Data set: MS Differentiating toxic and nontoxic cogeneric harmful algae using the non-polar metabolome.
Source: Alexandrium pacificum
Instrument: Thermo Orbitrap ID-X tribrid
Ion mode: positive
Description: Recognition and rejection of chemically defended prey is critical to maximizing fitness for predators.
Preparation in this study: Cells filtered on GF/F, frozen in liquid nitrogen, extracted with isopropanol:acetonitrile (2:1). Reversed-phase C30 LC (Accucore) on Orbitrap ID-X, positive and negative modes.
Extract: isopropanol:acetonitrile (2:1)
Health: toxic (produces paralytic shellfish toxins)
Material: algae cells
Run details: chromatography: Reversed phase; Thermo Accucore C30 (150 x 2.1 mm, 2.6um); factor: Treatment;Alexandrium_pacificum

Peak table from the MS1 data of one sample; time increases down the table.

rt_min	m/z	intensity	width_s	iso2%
3.81	640.493	5.0e5	4	-
3.82	173.449	1.1e6	2	-
3.83	1609.185	9.3e5	5	81
3.84	1622.181	1.8e6	4	-
3.84	1612.193	1.5e6	3	-
3.84	549.488	1.0e6	4	-
3.84	200.276	4.8e5	5	-
3.84	200.277	3.9e5	5	-
3.85	1623.185	3.2e6	4	21
3.85	602.478	2.1e6	5	-
3.85	173.448	2.0e6	4	-
3.85	794.202	1.4e6	5	-
3.85	807.083	1.2e6	5	-
3.85	1500.168	8.0e5	4	-
3.85	808.098	7.6e5	5	-
3.85	1851.165	6.0e5	6	-
3.85	795.574	5.5e5	6	-
3.85	795.191	5.5e5	6	-
3.86	1222.885	5.1e5	4	-
3.86	721.501	4.6e5	7	-
3.87	396.420	1.3e6	5	-
3.87	1622.682	4.2e5	4	-
3.88	764.544	2.4e6	4	-
3.89	728.567	8.7e5	3	-
3.89	603.481	8.4e5	8	-
3.89	928.636	4.0e5	3	-
3.90	726.530	2.5e6	3	16
3.90	1481.069	2.1e6	4	102
3.90	744.599	1.8e6	4	-
3.90	782.593	1.4e6	4	-
3.90	831.571	4.7e5	3	-
3.90	1343.940	2.5e6	3	40
3.90	643.472	1.3e6	2	-
3.90	385.274	5.2e5	3	-
3.90	762.603	3.9e5	3	-
3.91	762.528	2.2e6	4	-
3.91	333.242	1.5e6	3	-
3.91	699.439	1.0e6	3	-
3.91	627.460	6.1e5	7	-
3.91	644.546	5.3e5	6	-
